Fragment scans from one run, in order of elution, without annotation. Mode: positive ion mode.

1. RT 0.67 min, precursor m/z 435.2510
Product m/z: 107.085 119.085 120.089 121.092 135.080 136.088 283.139 284.143 417.216 418.218
I: 33 218 214 43 108 57 35 36 60 1000

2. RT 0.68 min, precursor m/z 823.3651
Product m/z: 409.160 437.192 823.364
I: 381 1000 457

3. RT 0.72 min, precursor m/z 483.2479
Product m/z: 69.047 97.077 119.086 284.171 296.958 379.097 415.210 423.192 423.214 483.247
I: 175 64 89 26 27 35 208 59 30 1000

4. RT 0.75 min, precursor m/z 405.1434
Product m/z: 105.071 106.074 121.064 122.069 267.123 268.125 332.133 370.169 388.185 405.148
I: 268 110 121 68 60 85 54 37 1000 172

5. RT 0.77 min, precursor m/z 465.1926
Product m/z: 59.063 196.135 239.150 240.150 334.304 391.327 404.992 424.199 448.209 465.195
I: 183 29 48 34 59 25 49 55 80 1000

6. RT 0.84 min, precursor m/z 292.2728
Product m/z: 88.080 232.166 242.246 243.246 244.254 257.138 275.106 275.205 275.254 292.274
I: 26 23 48 16 153 23 18 21 40 1000

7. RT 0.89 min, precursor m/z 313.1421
Product m/z: 59.065 91.055 149.023 205.086 239.075 271.944 295.236 296.168 296.222 313.140
I: 46 908 1000 370 51 59 61 124 52 558

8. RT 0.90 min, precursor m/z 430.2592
Product m/z: 59.065 88.076 88.114 115.073 118.130 413.184 413.228 413.252 413.380 430.258
I: 41 47 1000 31 50 56 53 60 53 922

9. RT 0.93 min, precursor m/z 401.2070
Product m/z: 59.063 88.114 89.116 125.108 296.956 340.971 341.094 341.168 366.302 401.203
I: 809 223 67 50 47 55 111 47 101 1000

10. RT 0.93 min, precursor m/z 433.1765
Product m/z: 107.083 119.085 120.089 135.078 319.285 351.126 388.181 416.213 416.264 433.176
I: 104 590 225 120 89 218 183 1000 90 571

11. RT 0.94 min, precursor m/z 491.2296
Product m/z: 59.063 285.240 371.167 374.328 406.154 408.216 409.163 431.141 432.220 491.226
I: 207 15 26 23 24 12 24 18 18 1000

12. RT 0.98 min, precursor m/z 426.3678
Product m/z: 59.063 88.114 180.179 285.241 313.148 365.152 391.244 408.259 409.384 426.369
I: 194 94 33 389 66 36 25 94 25 1000

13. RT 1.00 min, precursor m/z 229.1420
Product m/z: 55.058 59.066 67.058 109.100 127.955 147.118 168.978 176.148 187.142 229.140
I: 262 211 289 287 459 238 306 312 295 1000

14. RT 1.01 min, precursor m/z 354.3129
Product m/z: 59.063 74.098 88.113 102.092 195.138 309.223 319.261 337.236 337.274 354.310
I: 593 69 769 126 87 79 104 263 131 1000

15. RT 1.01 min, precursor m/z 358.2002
Product m/z: 88.113 152.063 205.088 229.043 256.965 277.228 313.147 323.264 341.092 358.200
I: 28 25 37 44 303 35 55 28 1000 237

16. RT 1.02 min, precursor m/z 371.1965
Product m/z: 59.063 129.054 147.062 259.183 267.002 268.262 275.274 353.322 354.171 371.194
I: 1000 59 20 53 34 511 33 62 31 662

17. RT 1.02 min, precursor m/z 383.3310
Product m/z: 59.065 88.113 301.140 322.990 325.275 325.287 365.143 365.325 366.295 383.330
I: 19 60 309 17 25 15 55 25 25 1000

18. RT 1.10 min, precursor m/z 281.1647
Product m/z: 57.074 121.029 122.032 149.023 150.026 151.028 205.084 206.084 207.091 281.165
I: 62 35 48 559 728 1000 33 79 117 337

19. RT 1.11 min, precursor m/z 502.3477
Product m/z: 89.059 121.067 133.085 177.110 247.206 291.230 361.270 430.765 493.833 502.345
I: 42 38 60 39 40 53 105 101 332 1000

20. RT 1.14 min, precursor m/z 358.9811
Product m/z: 59.993 88.023 116.051 211.962 239.966 298.947 298.988 301.137 342.097 358.977
I: 19 41 120 64 24 19 21 49 177 1000

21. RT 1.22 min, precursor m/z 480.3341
Product m/z: 71.091 133.085 177.111 247.209 291.236 339.253 379.159 408.750 471.822 480.332
I: 47 81 63 45 61 644 73 185 381 1000

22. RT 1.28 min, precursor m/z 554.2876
Product m/z: 413.267 554.284
I: 1000 873

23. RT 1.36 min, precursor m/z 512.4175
Product m/z: 89.061 133.083 177.110 313.272 327.198 327.284 340.297 494.287 495.384 512.414
I: 43 84 41 226 267 92 43 39 325 1000

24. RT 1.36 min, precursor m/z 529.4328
Product m/z: 59.064 102.055 313.274 340.293 387.287 388.290 471.373 494.290 512.299 529.430
I: 102 37 272 100 52 513 74 55 149 1000

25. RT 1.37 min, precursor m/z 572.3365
Product m/z: 86.100 88.114 184.073 351.191 368.265 425.280 512.153 513.268 555.294 572.332
I: 7 8 341 7 22 8 9 9 13 1000

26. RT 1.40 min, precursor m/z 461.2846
Product m/z: 59.062 338.899 347.317 379.155 399.012 403.357 420.180 444.264 444.292 461.285
I: 314 55 196 132 60 113 123 63 63 1000

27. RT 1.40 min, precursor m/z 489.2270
Product m/z: 105.070 119.047 121.064 181.055 211.067 249.111 293.104 369.145 369.170 489.225
I: 236 35 29 53 54 42 60 34 87 1000

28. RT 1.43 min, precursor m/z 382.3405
Product m/z: 59.063 88.112 149.022 211.140 333.238 347.210 364.245 365.214 365.252 382.343
I: 347 64 20 24 31 97 16 24 24 1000

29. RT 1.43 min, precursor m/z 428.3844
Product m/z: 59.063 88.114 267.162 271.150 308.197 327.194 368.213 387.193 393.278 411.299
I: 563 488 1000 168 149 449 87 89 180 115

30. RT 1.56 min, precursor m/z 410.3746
Product m/z: 59.064 132.138 151.027 239.140 250.180 309.207 322.250 392.362 393.308 410.373
I: 409 180 34 40 55 38 60 56 114 1000

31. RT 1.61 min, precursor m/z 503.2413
Product m/z: 105.072 119.052 119.084 133.065 340.293 383.215 444.277 460.235 486.344 503.242
I: 148 84 165 43 44 42 45 80 174 1000

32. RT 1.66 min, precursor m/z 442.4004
Product m/z: 59.063 88.114 155.116 296.293 327.285 407.267 407.358 410.372 425.374 442.398
I: 68 44 17 137 22 27 20 20 20 1000

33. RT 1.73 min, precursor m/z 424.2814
Product m/z: 57.074 89.061 98.984 133.085 155.010 239.147 253.251 407.254 407.336 424.281
I: 26 44 36 62 326 234 88 1000 396 408

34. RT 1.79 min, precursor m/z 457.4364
Product m/z: 88.076 88.113 132.137 169.026 328.289 380.333 399.271 422.279 440.290 457.439
I: 107 1000 81 129 668 62 48 555 106 837

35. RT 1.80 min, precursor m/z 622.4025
Product m/z: 146.979 184.073 439.270 481.357 517.259 560.292 562.289 563.264 622.404
I: 5 233 8 6 7 12 7 29 1000

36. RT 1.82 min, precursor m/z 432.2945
Product m/z: 119.085 173.127 175.149 193.155 211.171 228.196 244.193 387.174 415.249 415.347
I: 252 139 265 209 140 1000 236 170 472 216

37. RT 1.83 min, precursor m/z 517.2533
Product m/z: 119.085 133.060 161.017 328.287 328.299 397.176 443.236 457.288 458.295 517.254
I: 255 42 56 54 52 110 68 162 595 1000

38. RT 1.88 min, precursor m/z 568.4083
Product m/z: 104.108 184.073 492.342 510.353 568.406
I: 22 122 77 1000 145

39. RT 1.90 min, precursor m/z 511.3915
Product m/z: 86.098 104.108 105.111 125.000 184.073 185.076 328.293 434.273 493.347 509.724
I: 46 269 83 71 1000 402 93 42 747 51

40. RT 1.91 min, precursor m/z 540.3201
Product m/z: 104.107 184.076 341.310 473.261 482.359 522.320 523.419 532.339 540.323
I: 67 29 46 38 1000 28 66 27 457

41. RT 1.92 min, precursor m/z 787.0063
Product m/z: 473.262 532.336 787.007
I: 170 1000 287

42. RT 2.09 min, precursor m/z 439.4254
Product m/z: 88.113 133.087 239.150 240.150 335.291 352.322 376.319 379.216 422.359 439.423
I: 646 28 58 20 38 121 25 38 286 1000

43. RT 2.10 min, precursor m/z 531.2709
Product m/z: 119.085 133.064 235.142 243.095 263.124 307.122 397.188 397.204 411.171 531.275
I: 291 82 40 36 51 36 35 43 32 1000

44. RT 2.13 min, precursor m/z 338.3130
Product m/z: 59.064 88.114 228.199 279.094 297.200 303.227 303.302 321.237 321.274 321.315
I: 1000 42 40 48 54 55 75 45 56 111

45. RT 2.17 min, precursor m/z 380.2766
Product m/z: 81.020 193.143 221.174 222.146 238.139 250.177 266.172 334.270 378.261 380.276
I: 96 267 348 397 132 465 157 168 176 1000

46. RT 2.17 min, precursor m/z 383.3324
Product m/z: 59.062 81.073 95.090 104.993 282.141 301.210 325.284 365.324 366.356 383.330
I: 33 17 12 22 12 488 56 12 17 1000

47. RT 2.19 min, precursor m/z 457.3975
Product m/z: 100.113 295.193 296.197 314.206 337.217 355.214 356.218 397.240 397.281 457.395
I: 88 527 1000 43 52 114 403 50 84 218

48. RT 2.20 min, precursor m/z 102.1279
Product m/z: 58.068 60.049 60.085 61.066 72.085 74.099 84.085 102.130
I: 92 615 167 13 12 72 27 1000

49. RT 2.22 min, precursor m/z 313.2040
Product m/z: 91.056 149.023 205.085 239.078 295.194 296.226 313.208
I: 210 321 137 23 1000 29 75

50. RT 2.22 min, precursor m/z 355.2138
Product m/z: 295.194 313.204 338.339 355.214
I: 1000 32 42 161

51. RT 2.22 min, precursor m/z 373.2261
Product m/z: 271.942 291.191 295.193 315.164 332.288 355.219 355.299 356.110 356.203 373.224
I: 81 67 1000 88 86 228 126 154 75 123

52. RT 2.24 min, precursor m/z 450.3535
Product m/z: 59.064 141.129 310.169 352.315 367.185 390.201 390.275 391.280 415.273 433.341
I: 61 75 70 59 61 78 125 1000 202 214

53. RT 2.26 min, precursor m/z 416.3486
Product m/z: 59.064 295.196 296.197 356.221 356.245 399.253 399.343 416.347
I: 511 54 154 39 11 34 11 1000

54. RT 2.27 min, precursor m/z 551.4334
Product m/z: 184.071 185.079 295.192 313.203 380.273 431.142 447.239 491.276 491.300 551.436
I: 154 46 1000 48 61 81 41 66 60 644

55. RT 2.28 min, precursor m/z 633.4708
Product m/z: 355.272 377.197 453.181 469.121 509.228 513.235 534.358 573.415 574.413
I: 22 137 20 21 21 43 41 1000 56

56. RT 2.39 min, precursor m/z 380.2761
Product m/z: 81.020 164.104 178.120 193.143 221.176 222.145 238.140 250.176 334.270 380.275
I: 138 101 105 807 187 951 238 184 275 1000

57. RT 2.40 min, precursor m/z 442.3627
Product m/z: 59.064 88.113 89.116 321.211 322.215 327.292 382.235 407.257 425.314 442.366
I: 283 74 15 37 155 38 35 54 23 1000

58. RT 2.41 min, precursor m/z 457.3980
Product m/z: 59.064 74.100 83.087 88.116 100.113 132.136 345.933 399.359 422.303 457.396
I: 59 53 44 46 405 33 28 50 26 1000

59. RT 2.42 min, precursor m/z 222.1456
Product m/z: 102.967 140.070 143.990 176.144 180.978 181.083 187.092 204.104 204.141 205.108
I: 119 46 188 78 1000 119 214 168 28 84

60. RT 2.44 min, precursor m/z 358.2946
Product m/z: 81.072 88.113 135.115 163.111 165.126 183.133 200.161 216.160 256.962 341.094
I: 54 56 97 60 57 64 118 104 175 1000

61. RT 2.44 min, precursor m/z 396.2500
Product m/z: 88.113 96.991 194.098 209.117 238.124 295.210 336.177 361.320 379.307 396.251
I: 55 58 67 250 111 165 224 56 86 1000

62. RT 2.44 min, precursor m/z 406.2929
Product m/z: 207.034 221.173 250.175 260.196 261.204 290.211 306.205 360.283 376.317 406.292
I: 60 213 1000 373 623 89 706 188 369 950

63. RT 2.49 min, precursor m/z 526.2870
Product m/z: 102.058 167.978 184.076 327.202 341.181 341.302 465.233 466.223 483.244 526.287
I: 9 25 14 33 24 33 287 12 9 1000

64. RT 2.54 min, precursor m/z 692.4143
Product m/z: 119.088 541.300 545.251 563.261 570.207 577.511 601.304 619.312 675.387 692.417
I: 48 47 79 138 23 107 32 26 1000 568

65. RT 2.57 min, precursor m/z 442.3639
Product m/z: 59.064 88.077 88.113 89.116 322.207 327.289 329.269 407.259 425.286 442.364
I: 343 57 533 126 33 47 19 173 21 1000

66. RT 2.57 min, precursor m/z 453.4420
Product m/z: 100.113 212.195 240.155 336.326 354.337 393.284 400.327 409.214 436.371 453.439
I: 319 51 84 69 170 61 85 71 679 1000

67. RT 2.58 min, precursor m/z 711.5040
Product m/z: 74.099 89.063 265.167 495.409 526.402 587.155 645.417 651.514 702.979 711.500
I: 67 31 23 31 21 22 24 32 40 1000

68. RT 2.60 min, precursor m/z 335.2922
Product m/z: 88.113 149.021 217.069 252.146 256.969 277.173 317.218 318.184 318.274 335.291
I: 14 22 22 12 88 24 7 20 72 1000

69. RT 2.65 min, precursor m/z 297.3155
Product m/z: 143.117 168.113 183.137 195.920 196.144 210.156 238.157 279.231 281.050 297.316
I: 224 128 173 212 220 257 212 1000 198 271

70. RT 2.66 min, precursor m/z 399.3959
Product m/z: 199.072 212.201 228.193 299.159 319.297 336.324 337.305 354.333 381.322 399.393
I: 208 92 101 238 191 608 125 1000 67 712

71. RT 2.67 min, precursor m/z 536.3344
Product m/z: 133.087 177.107 281.048 282.274 336.316 395.314 476.236 527.887 536.336
I: 24 20 42 20 24 1000 21 26 531

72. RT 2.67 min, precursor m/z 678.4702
Product m/z: 125.001 184.072 313.272 331.283 348.307 493.193 549.254 549.281 676.295 678.465
I: 10 173 60 126 65 14 16 11 13 1000

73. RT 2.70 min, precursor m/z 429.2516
Product m/z: 295.192 309.210 313.204 369.228 429.248
I: 972 31 29 138 1000

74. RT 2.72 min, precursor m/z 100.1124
Product m/z: 53.041 55.058 55.083 58.032 58.069 59.063 59.069 71.954 83.087 100.113
I: 40 961 20 21 45 39 32 31 707 1000

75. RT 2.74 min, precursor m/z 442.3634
Product m/z: 59.063 88.112 155.010 327.286 384.318 407.252 425.260 425.318 425.356 442.361
I: 397 94 47 129 28 177 43 35 32 1000

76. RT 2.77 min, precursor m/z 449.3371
Product m/z: 59.063 59.074 88.114 102.126 135.116 264.096 340.271 348.237 366.222 449.336
I: 219 38 18 26 8 32 12 12 63 1000

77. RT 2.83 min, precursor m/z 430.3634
Product m/z: 59.064 88.113 185.153 311.292 395.321 412.355 413.236 413.326 413.358 430.365
I: 393 99 72 25 44 26 99 224 36 1000

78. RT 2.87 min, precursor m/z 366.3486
Product m/z: 59.064 88.112 201.043 223.108 279.091 282.183 324.186 349.241 349.295 366.347
I: 1000 136 39 27 425 40 25 23 48 681

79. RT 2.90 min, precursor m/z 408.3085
Product m/z: 81.020 178.119 206.150 220.166 221.174 250.177 266.171 362.301 406.291 408.307
I: 118 72 101 77 676 1000 383 271 269 746

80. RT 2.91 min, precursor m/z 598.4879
Product m/z: 89.061 133.087 177.110 213.105 221.137 343.322 371.230 500.357 581.458 598.483
I: 28 29 18 13 13 25 36 29 188 1000

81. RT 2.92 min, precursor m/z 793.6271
Product m/z: 220.166 221.174 222.182 249.169 250.177 266.172 362.302 406.292 408.307 793.624
I: 29 283 30 20 277 135 124 104 1000 426

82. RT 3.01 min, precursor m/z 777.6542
Product m/z: 204.192 205.200 206.208 233.196 234.203 250.199 346.327 390.318 392.333 777.649
I: 107 106 69 94 534 242 83 63 529 1000

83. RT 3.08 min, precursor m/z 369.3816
Product m/z: 324.325 369.383
I: 639 1000

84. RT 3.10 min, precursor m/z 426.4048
Product m/z: 59.063 323.228 324.228 325.231 366.284 367.282 385.220 385.270 409.277 426.405
I: 261 40 67 138 42 361 39 38 44 1000

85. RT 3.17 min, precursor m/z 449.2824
Product m/z: 59.064 104.993 315.228 367.283 389.259 408.308 449.283
I: 153 80 84 1000 313 23 505

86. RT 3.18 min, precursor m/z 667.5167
Product m/z: 309.209 323.224 327.223 341.239 352.033 383.255 607.348 607.497 625.510 667.519
I: 154 190 6 8 5 41 7 200 7 1000

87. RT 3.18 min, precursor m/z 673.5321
Product m/z: 329.242 367.283 389.262 613.492 673.531
I: 1000 173 68 46 839

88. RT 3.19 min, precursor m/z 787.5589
Product m/z: 309.209 383.243 401.257 443.265 475.306 635.494 653.502 667.514 727.536 787.556
I: 215 72 60 996 42 88 88 231 450 1000

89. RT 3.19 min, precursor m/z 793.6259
Product m/z: 220.166 221.174 222.182 249.168 250.177 266.172 294.167 362.303 408.307 793.624
I: 74 492 43 53 408 188 51 199 1000 594

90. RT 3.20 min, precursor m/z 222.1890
Product m/z: 98.976 102.971 140.000 144.010 153.094 163.081 180.113 180.977 187.096 222.187
I: 134 136 265 161 221 171 699 649 398 1000

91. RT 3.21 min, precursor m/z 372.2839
Product m/z: 59.065 88.116 129.053 207.030 253.117 337.169 355.109 355.243 355.373 372.285
I: 65 66 65 51 56 65 777 83 66 1000

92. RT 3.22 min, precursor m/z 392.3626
Product m/z: 59.063 149.023 150.026 167.035 204.192 205.201 234.204 250.199 280.163 392.359
I: 111 840 409 101 259 109 1000 243 80 143

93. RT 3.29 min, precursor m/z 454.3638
Product m/z: 69.048 88.111 301.138 401.351 413.265 437.310 437.441 454.359
I: 111 29 26 30 1000 20 27 263

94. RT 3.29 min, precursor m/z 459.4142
Product m/z: 59.064 74.098 291.074 399.260 459.416
I: 23 593 19 34 1000

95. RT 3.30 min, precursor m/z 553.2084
Product m/z: 155.087 351.037 441.085 492.884 497.106 497.143 553.206
I: 10 82 108 12 9 432 1000

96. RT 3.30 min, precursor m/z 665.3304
Product m/z: 147.118 161.131 203.177 351.040 407.101 497.152 553.205 553.227 609.272 665.333
I: 30 23 38 880 563 23 79 41 1000 353

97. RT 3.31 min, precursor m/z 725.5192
Product m/z: 59.063 133.085 177.111 351.035 407.101 609.270 665.337 717.001 723.198 725.518
I: 22 24 17 37 25 119 21 83 15 1000

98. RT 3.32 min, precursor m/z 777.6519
Product m/z: 149.025 167.033 184.066 234.203 280.166 357.298 391.288 392.290 715.878 777.648
I: 421 102 93 276 247 117 527 1000 110 96

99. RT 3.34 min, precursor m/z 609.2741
Product m/z: 147.118 203.178 351.040 407.100 441.084 489.249 497.147 553.209 592.333 609.271
I: 39 49 953 445 43 53 135 351 25 1000

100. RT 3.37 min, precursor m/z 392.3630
Product m/z: 59.062 71.087 113.133 149.023 150.026 167.034 168.037 279.159 280.162 392.361
I: 104 36 28 1000 516 147 73 45 83 74

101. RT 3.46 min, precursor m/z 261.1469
Product m/z: 98.977 99.979 140.003 141.003 158.999 159.032 159.998 160.038 201.023 201.065
I: 1000 318 357 267 392 283 581 297 155 201

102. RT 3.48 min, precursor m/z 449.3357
Product m/z: 59.064 140.106 165.090 348.254 408.276 413.380 414.290 431.376 449.335
I: 591 12 27 25 90 14 17 21 1000

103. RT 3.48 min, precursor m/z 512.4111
Product m/z: 133.088 177.114 327.203 332.283 348.255 392.303 408.270 449.394 495.386 512.415
I: 128 67 559 117 234 276 83 76 74 1000

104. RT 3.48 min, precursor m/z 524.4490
Product m/z: 59.064 133.084 184.070 215.123 357.334 451.217 506.230 507.421 507.455 524.449
I: 20 59 28 37 19 43 46 328 88 1000

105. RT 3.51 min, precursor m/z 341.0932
Product m/z: 95.084 97.093 121.099 138.054 152.062 198.107 229.030 243.105 323.264 341.093
I: 26 35 34 21 46 56 33 21 24 1000

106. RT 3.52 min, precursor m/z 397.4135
Product m/z: 88.077 88.113 173.041 397.415
I: 73 1000 24 226

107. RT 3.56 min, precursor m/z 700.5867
Product m/z: 113.132 149.023 167.033 261.144 279.159 391.284 559.445 700.581
I: 32 297 102 45 111 1000 20 26

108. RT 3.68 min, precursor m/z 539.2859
Product m/z: 59.065 181.085 213.007 381.303 405.214 405.232 479.262 495.315 539.282
I: 66 63 56 43 46 183 1000 27 399

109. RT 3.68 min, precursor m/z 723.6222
Product m/z: 365.250 365.321 413.263 413.280 414.268 608.495 723.629
I: 20 1000 98 36 87 23 478

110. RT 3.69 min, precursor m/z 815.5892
Product m/z: 323.224 397.255 414.270 415.273 457.281 663.521 681.536 755.568 779.560 815.592
I: 90 45 51 51 440 32 24 229 28 1000

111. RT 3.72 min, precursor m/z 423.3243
Product m/z: 88.076 88.113 405.330 406.275 423.325
I: 122 1000 101 27 674

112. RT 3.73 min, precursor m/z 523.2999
Product m/z: 117.070 132.137 133.141 210.179 325.195 384.236 463.291 491.457 506.280 523.306
I: 275 458 145 207 134 179 123 140 129 1000

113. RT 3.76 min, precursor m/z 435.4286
Product m/z: 83.087 88.113 100.112 277.167 374.278 375.277 400.319 418.299 433.928 435.429
I: 52 37 1000 26 82 438 38 35 32 880

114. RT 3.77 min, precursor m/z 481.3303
Product m/z: 88.116 89.115 146.152 169.026 327.289 420.974 440.320 464.369
I: 39 45 50 45 1000 28 38 30

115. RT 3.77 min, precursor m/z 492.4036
Product m/z: 102.128 149.022 251.044 307.110 358.305 363.172 391.290 419.234 475.296 492.400
I: 1000 67 47 153 63 388 62 256 503 733

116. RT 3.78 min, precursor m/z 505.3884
Product m/z: 89.060 133.085 165.089 177.113 362.222 370.735 447.385 488.356 496.876 505.389
I: 66 96 192 70 48 41 128 53 493 1000

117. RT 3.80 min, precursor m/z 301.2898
Product m/z: 140.068 180.978 189.000 200.084 214.156 241.033 284.184 284.219 284.295 301.287
I: 80 563 145 84 178 142 135 100 218 1000

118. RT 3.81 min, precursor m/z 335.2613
Product m/z: 59.069 88.114 149.025 252.164 256.953 256.971 275.111 300.199 318.110 335.262
I: 134 73 853 247 124 124 129 101 138 1000

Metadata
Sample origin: Homo sapiens
Strain: GSC 8-11
Genotype: ACADM knockdown (shACADM6)
Material: cultured cells
Project: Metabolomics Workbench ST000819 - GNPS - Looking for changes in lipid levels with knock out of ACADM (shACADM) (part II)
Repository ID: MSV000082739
